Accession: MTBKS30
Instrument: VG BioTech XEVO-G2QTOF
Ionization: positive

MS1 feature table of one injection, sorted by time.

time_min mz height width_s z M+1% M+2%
3.53 425.162 4.0e2 2 - - -
3.53 208.145 4.1e2 1 - - -
3.53 707.187 3.8e2 2 - - -
3.53 433.114 7.1e2 4 - - -
3.53 645.148 4.5e2 1 - - -
3.54 241.160 3.6e2 1 - - -
3.54 371.147 5.4e2 0 - - -
3.55 237.186 9.7e2 2 - - -
3.55 189.131 4.4e2 0 - - -
3.55 534.196 5.2e2 2 - - -
3.55 128.951 3.6e2 2 - - -
3.55 169.977 3.6e2 5 - - -
3.56 173.132 8.8e2 3 - - -
3.56 355.101 9.5e2 3 - - -
3.56 128.950 4.0e2 2 - - -
3.56 359.165 7.4e2 1 - - -
3.56 191.142 5.3e2 3 - - -
3.56 130.966 4.6e2 5 - - -
3.56 186.955 3.8e2 3 - - -
3.57 225.148 3.7e2 2 - - -
3.57 164.042 6.4e2 3 1 20 -
3.57 158.001 5.3e2 2 - - -
3.57 216.123 3.9e2 1 - - -
3.57 709.203 5.3e2 2 - - -
3.57 241.157 3.6e2 1 - - -
3.57 183.100 3.6e2 1 - - -
3.58 181.050 4.3e2 3 - - -
3.58 110.019 7.1e2 2 - - -
3.58 421.146 3.7e2 3 - - -
3.58 191.144 4.2e2 1 - - -
3.59 355.103 8.3e2 6 - - -
3.59 110.022 3.7e2 1 - - -
3.59 205.082 5.0e2 1 - - -
3.59 425.155 3.7e2 1 - - -
3.60 665.241 6.0e2 1 - - -
3.60 235.098 3.9e2 1 - - -
3.60 111.020 4.3e2 2 - - -
3.60 368.177 4.4e2 2 - - -
3.60 205.086 6.5e2 2 - - -
3.60 803.195 4.0e2 2 - - -
3.61 345.129 4.6e2 1 - - -
3.61 128.953 4.9e2 1 - - -
3.61 177.054 4.3e2 1 - - -
3.61 265.108 8.6e2 2 - - -
3.61 158.003 4.1e2 1 - - -
3.62 355.109 4.7e2 1 1 31 -
3.62 665.239 5.5e2 1 - - -
3.63 355.094 3.6e2 1 - - -
3.63 191.142 3.7e2 3 - - -
3.63 449.119 4.1e2 1 - - -
3.63 147.042 3.6e2 1 - - -
3.64 666.216 6.1e2 1 - - -
3.64 147.046 4.0e2 1 - - -
3.67 449.107 6.0e2 3 - - -
3.67 534.199 4.5e2 3 - - -
3.67 648.205 4.9e2 3 - - -
3.67 666.242 4.6e2 2 - - -
3.67 391.081 1.1e3 3 - - -
3.67 636.245 7.2e2 2 1 29 -
3.67 666.223 7.1e2 3 1 39 -
3.67 443.297 4.9e2 2 - - -
3.67 393.073 4.7e2 3 - - -
3.67 128.950 4.0e2 4 - - -
3.68 534.192 4.6e2 1 1 43 -
3.68 466.103 3.7e2 1 - - -
3.68 694.205 3.9e2 1 - - -
3.68 183.137 3.7e2 3 - - -
3.68 407.073 6.8e2 1 - - -
3.68 493.580 3.7e2 1 - - -
3.69 636.241 6.2e2 1 - - -
3.69 110.020 7.1e2 2 - - -
3.69 625.156 5.7e2 1 - - -
3.69 110.018 4.3e2 2 - - -
3.69 434.207 3.6e2 1 - - -
3.69 235.183 3.9e2 1 - - -
3.69 225.149 4.6e2 1 - - -
3.69 455.133 3.6e2 1 - - -
3.69 393.074 4.0e2 1 - - -
3.70 625.160 8.0e2 1 - - -
3.70 434.197 3.9e2 1 - - -
3.70 694.228 4.7e2 2 - - -
3.71 387.202 5.6e2 3 - - -
3.71 128.107 5.6e2 1 - - -
3.71 935.268 4.1e2 1 - - -
3.72 242.174 6.9e2 1 - - -
3.72 355.098 5.1e2 2 - - -
3.72 220.152 3.8e2 2 - - -
3.72 189.128 5.8e2 3 - - -
3.73 537.207 4.1e2 1 - - -
3.73 425.156 5.3e2 2 - - -
3.73 919.236 1.0e3 1 - - -
3.73 465.115 5.1e2 2 - - -
3.73 506.097 4.0e2 1 1 38 -
3.73 171.017 3.7e2 0 - - -
3.74 242.176 1.0e3 3 - - -
3.74 373.074 7.4e2 1 - - -
3.74 355.103 4.8e2 3 - - -
3.74 373.069 8.3e2 3 - - -
3.74 612.162 6.6e2 2 1 24 -
3.74 128.950 3.7e2 1 - - -
3.75 219.143 5.7e2 1 - - -
3.75 393.075 4.3e2 1 - - -
3.75 526.616 4.3e2 2 - - -
3.75 935.241 4.4e2 1 - - -
3.75 465.105 1.0e3 1 - - -
3.75 401.165 3.9e2 1 - - -
3.76 919.242 9.1e2 1 - - -
3.76 325.069 3.9e2 1 - - -
3.76 191.142 5.4e2 3 - - -
3.76 919.280 3.6e2 2 - - -
3.76 440.255 6.5e2 1 - - -
3.76 158.002 4.1e2 0 - - -
3.77 549.174 8.8e2 2 1 36 -
3.77 465.099 7.8e2 4 - - -
3.77 934.263 6.8e2 1 1 27 -
3.77 365.136 7.4e2 3 1 29 -
3.77 339.115 6.2e2 1 - - -
3.77 295.097 4.8e2 1 - - -
3.77 225.149 5.7e2 1 - - -
3.77 448.110 4.0e2 1 - - -
3.78 295.104 6.8e2 1 - - -
3.78 440.249 6.6e2 2 - - -
3.78 401.161 3.8e2 1 - - -
3.78 355.099 3.8e2 1 - - -
3.78 145.049 3.6e2 2 - - -
3.78 934.239 4.3e2 3 - - -
3.78 448.105 7.3e2 1 1 47 -
3.78 365.132 6.1e2 1 - - -
3.78 107.085 4.3e2 2 - - -
3.78 340.112 5.5e2 1 - - -
3.79 189.127 6.2e2 4 - - -
3.79 378.066 4.3e2 1 - - -
3.79 572.272 4.5e2 1 - - -
3.79 295.100 6.6e2 1 - - -
3.79 448.101 4.9e2 1 - - -
3.79 355.108 5.0e2 1 - - -
3.79 918.234 1.1e3 1 - - -
3.80 919.269 3.8e2 2 - - -
3.80 165.055 9.7e2 3 - - -
3.80 549.169 4.5e2 1 - - -
3.81 135.117 4.1e2 2 - - -
3.81 650.226 8.8e2 0 - - -
3.81 226.165 5.8e2 1 - - -
3.81 377.135 5.3e2 3 - - -
3.81 651.239 4.9e2 0 - - -
3.82 153.127 3.6e2 2 - - -
3.82 533.257 6.4e2 1 - - -
3.82 933.264 4.8e2 1 1 54 -
3.82 678.223 4.6e2 2 - - -
3.82 177.057 3.9e2 1 - - -
3.83 371.207 1.1e3 2 - - -
3.83 836.273 3.7e2 1 - - -
3.83 651.234 5.7e2 1 1 41 -
3.83 836.292 7.3e2 1 - - -
3.83 533.261 9.1e2 3 1 47 -
3.83 837.295 6.2e2 2 1 39 -
3.84 285.126 5.9e2 1 - - -
3.84 932.259 7.5e2 2 - - -
3.84 325.068 4.1e2 2 - - -
3.84 283.063 3.8e2 1 - - -
3.84 932.217 4.7e2 1 - - -
3.84 649.238 5.7e2 1 - - -
3.84 339.101 3.7e2 1 - - -
3.85 836.285 1.0e3 1 - - -
3.85 836.312 5.7e2 1 - - -
3.85 425.163 4.0e2 1 - - -
3.85 836.295 1.1e3 2 - - -
3.85 355.102 4.4e2 1 - - -
3.85 128.950 3.8e2 5 - - -
3.85 645.190 3.7e2 1 - - -
3.85 518.138 3.7e2 1 - - -
3.86 369.191 5.0e2 1 - - -
3.86 325.073 6.4e2 3 - - -
3.86 933.246 4.9e2 1 - - -
3.86 447.189 3.8e2 1 - - -
3.86 189.127 8.4e2 3 - - -
3.86 283.060 4.6e2 1 - - -
3.86 533.197 5.4e2 1 - - -
3.86 917.244 9.1e2 1 - - -
3.86 355.156 4.3e2 1 - - -
3.87 365.134 7.1e2 3 - - -
3.87 355.104 4.9e2 2 - - -
3.87 110.019 4.5e2 4 - - -
3.87 857.348 4.0e2 1 - - -
3.87 425.157 1.1e3 3 - - -
3.87 836.281 6.3e2 1 - - -
3.87 110.021 3.9e2 1 - - -
3.88 158.002 4.1e2 5 - - -
3.88 572.271 6.1e2 2 - - -
3.88 630.204 4.9e2 2 - - -
3.88 503.193 4.0e2 1 - - -
3.88 917.252 8.5e2 1 1 45 -
3.88 651.214 6.2e2 2 1 41 -
3.88 1034.412 4.4e2 1 - - -
3.88 429.171 3.6e2 1 - - -
3.88 446.187 4.3e2 1 - - -
3.88 932.241 5.7e2 1 - - -
3.89 535.146 6.2e2 1 - - -
3.89 932.250 4.7e2 1 - - -
3.89 123.080 3.8e2 2 - - -
3.89 343.080 7.3e2 1 - - -
3.89 535.153 5.8e2 1 - - -
3.89 387.205 5.0e2 1 - - -
3.90 634.226 5.3e2 2 1 39 -
3.90 476.191 4.6e2 1 - - -
3.90 932.261 4.2e2 1 - - -
3.90 369.193 3.7e2 3 - - -
3.90 917.236 3.7e2 1 - - -
3.90 158.000 4.4e2 1 - - -
3.90 169.975 4.2e2 1 - - -
3.91 535.144 9.4e2 2 - - -
3.91 514.143 7.0e2 2 - - -
3.91 932.226 3.7e2 1 1 60 -
3.91 588.262 3.6e2 1 - - -
3.91 189.129 4.5e2 1 - - -
3.91 182.082 3.8e2 1 - - -
3.91 533.123 3.9e2 1 - - -
3.92 449.108 5.2e2 3 - - -
3.92 466.104 8.7e2 2 - - -
3.92 343.081 8.7e2 1 - - -
3.92 111.020 5.8e2 4 - - -
3.92 933.262 4.4e2 1 - - -
3.92 588.275 4.0e2 1 - - -
3.92 627.180 4.2e2 4 1 23 -
3.93 343.083 5.9e2 1 - - -
3.93 158.000 5.1e2 0 - - -
3.93 768.337 5.1e2 2 - - -
3.93 613.177 5.2e2 1 - - -
3.94 932.243 4.9e2 2 - - -
3.94 466.108 4.4e2 1 - - -
3.94 370.250 6.1e2 1 - - -
3.94 534.270 3.6e2 2 - - -
3.94 210.157 5.9e2 2 - - -
3.95 370.241 5.2e2 2 - - -
3.95 916.252 9.0e2 1 - - -
3.95 477.195 5.3e2 1 - - -
3.96 370.246 5.7e2 2 - - -
3.96 768.326 4.7e2 1 - - -
3.96 223.131 3.8e2 2 - - -
3.96 137.095 7.4e2 3 - - -
3.96 632.202 4.2e2 1 - - -
3.97 163.133 9.9e2 3 - - -
3.97 370.241 5.6e2 1 - - -
3.97 289.163 5.4e2 1 - - -
3.97 355.104 4.7e2 2 - - -
3.97 186.957 4.2e2 2 - - -
3.97 834.268 3.9e2 2 - - -
3.98 489.175 7.1e2 2 - - -
3.98 633.222 6.7e2 3 - - -
3.98 433.113 6.3e2 1 - - -
3.98 330.135 4.7e2 3 - - -
3.98 235.140 4.0e2 1 - - -
3.98 834.284 3.9e2 1 - - -
3.98 217.122 4.7e2 1 - - -
3.98 169.978 3.7e2 4 - - -
3.98 289.165 7.2e2 2 - - -
3.98 648.228 4.0e2 1 - - -
3.99 611.161 7.9e2 2 - - -
3.99 235.132 6.9e2 3 - - -
3.99 345.152 1.0e3 2 - - -
3.99 343.080 8.8e2 2 1 23 -
3.99 130.966 6.6e2 5 - - -
3.99 433.107 6.6e2 1 - - -
3.99 322.149 3.6e2 1 - - -
3.99 506.192 3.7e2 1 - - -
4.00 582.167 4.5e2 1 - - -
4.00 648.213 3.9e2 1 - - -
4.00 544.158 4.3e2 2 - - -
4.00 206.081 7.4e2 2 - - -
4.00 227.127 4.4e2 2 - - -
4.00 582.147 7.2e2 1 - - -
4.00 916.237 5.5e2 2 - - -
4.01 533.251 6.1e2 2 - - -
4.01 177.055 4.5e2 3 - - -
4.01 133.104 3.9e2 1 - - -
4.01 253.139 3.6e2 1 - - -
4.01 506.203 4.0e2 1 - - -
4.01 653.252 3.6e2 1 - - -
4.01 343.080 5.4e2 1 - - -
4.01 857.332 4.2e2 1 - - -
4.02 371.208 6.6e2 1 - - -
4.02 652.239 6.3e2 2 - - -
4.02 355.102 5.4e2 2 - - -
4.02 225.148 4.3e2 4 - - -
4.02 284.128 1.1e3 2 - - -
4.03 446.178 6.9e2 1 - - -
4.03 652.222 5.7e2 1 - - -
4.03 446.185 5.8e2 1 - - -
4.03 128.951 4.2e2 2 - - -
4.04 355.098 4.4e2 1 - - -
4.04 572.264 4.2e2 2 - - -
4.04 111.020 6.5e2 2 - - -
4.04 110.019 5.1e2 2 - - -
4.05 916.251 3.8e2 3 - - -
4.05 227.164 6.1e2 3 - - -
4.05 129.127 4.1e2 2 - - -
4.05 733.922 4.0e2 1 - - -
4.05 733.727 3.9e2 1 - - -
4.05 572.274 5.0e2 4 1 46 -
4.05 128.949 4.6e2 3 - - -
4.05 355.102 4.3e2 1 - - -
4.06 777.257 4.0e2 1 - - -
4.06 272.545 3.8e2 1 - - -
4.06 734.119 5.9e2 2 - - -
4.06 917.391 3.8e2 1 - - -
4.07 227.181 5.5e2 2 - - -
4.07 175.149 5.0e2 2 - - -
4.07 733.921 4.3e2 1 - - -
4.07 518.009 3.6e2 2 - - -
4.07 302.041 6.7e2 1 - - -
4.07 518.016 4.9e2 1 - - -
4.07 272.541 3.6e2 1 - - -
4.07 503.059 9.7e2 2 1 18 -
4.07 917.146 4.4e2 2 - - -
4.08 733.936 4.2e2 1 - - -
4.08 476.180 3.6e2 1 - - -
4.08 1070.369 6.8e2 1 1 45 -
4.08 916.903 4.0e2 1 - - -
4.08 301.033 8.5e2 1 - - -
4.08 733.912 3.6e2 1 - - -
4.09 608.276 7.8e2 1 - - -
4.09 476.199 8.0e2 1 1 30 -
4.09 588.268 3.6e2 2 - - -
4.09 305.052 8.8e2 1 - - -
4.09 608.266 7.1e2 1 - - -
4.09 227.163 5.2e2 2 - - -
4.09 211.169 5.1e2 2 - - -
4.10 761.258 4.1e2 1 1 32 -
4.10 899.210 7.4e2 3 - - -
4.10 285.040 5.8e2 1 - - -
4.10 285.630 4.4e2 3 - - -
4.10 210.158 4.0e2 1 - - -
4.10 981.373 3.6e2 1 - - -
4.11 448.096 8.3e2 2 - - -
4.11 289.066 4.3e2 1 - - -
4.11 227.168 4.3e2 1 - - -
4.11 951.126 3.8e2 3 - - -
4.11 533.256 7.1e2 1 - - -
4.11 110.020 5.9e2 4 - - -
4.11 950.107 3.9e2 1 - - -
4.11 371.203 8.0e2 2 1 20 -
4.11 447.096 7.1e2 1 - - -
4.11 981.359 6.4e2 1 - - -
4.12 371.208 1.0e3 2 - - -
4.12 227.165 4.0e2 1 - - -
4.12 578.322 4.7e2 2 - - -
4.12 533.263 7.3e2 2 - - -
4.12 211.171 5.5e2 1 - - -
4.12 607.280 1.1e3 1 1 45 20
4.12 301.035 3.8e2 1 - - -
4.13 448.100 9.3e2 4 - - -
4.13 137.096 6.1e2 3 - - -
4.13 899.226 6.0e2 1 - - -
4.13 899.243 3.6e2 1 - - -
4.14 447.091 8.0e2 4 - - -
4.14 544.053 4.1e2 1 - - -
4.14 950.121 3.7e2 3 - - -
4.14 371.207 6.5e2 2 - - -
4.14 625.156 3.6e2 1 - - -
4.14 192.150 3.9e2 1 - - -
4.14 899.203 4.4e2 1 - - -
4.15 449.061 4.5e2 1 - - -
4.15 193.158 5.9e2 3 - - -
4.15 175.148 9.8e2 3 1 19 -
4.16 314.138 1.0e3 3 - - -
4.16 193.162 4.9e2 1 - - -
4.16 839.296 6.1e2 3 - - -
4.16 448.094 4.6e2 1 - - -
4.16 643.167 9.2e2 3 - - -
4.16 625.160 6.7e2 2 - - -
4.16 643.175 6.3e2 3 - - -
4.19 821.285 6.6e2 3 1 52 -
4.19 595.160 6.0e2 1 - - -
4.19 111.020 7.6e2 9 - - -
4.19 613.207 4.2e2 2 - - -
4.19 158.002 3.9e2 4 - - -
4.20 506.201 1.0e3 4 - - -
4.20 613.190 6.6e2 1 1 37 -
4.20 823.300 4.3e2 2 - - -
4.20 225.146 3.7e2 2 - - -
4.20 315.133 7.5e2 1 - - -
4.20 344.150 1.0e3 2 - - -
4.21 613.197 7.3e2 4 - - -
4.21 207.139 3.8e2 2 - - -
4.21 595.173 8.3e2 1 - - -
4.21 582.216 4.1e2 1 - - -
4.21 582.203 4.3e2 1 - - -
4.22 233.116 6.0e2 1 - - -
4.22 209.152 5.1e2 2 - - -
4.22 653.144 3.9e2 1 - - -
4.22 163.112 4.3e2 3 - - -
4.23 636.243 7.2e2 3 - - -
4.24 652.236 4.4e2 1 - - -
4.24 301.034 4.9e2 3 - - -
4.24 625.164 3.7e2 1 - - -
4.24 225.149 3.7e2 2 - - -
4.25 163.038 8.2e2 7 1 11 -
4.25 688.255 4.1e2 1 - - -
4.25 581.220 5.2e2 1 - - -
4.25 233.120 3.6e2 1 - - -
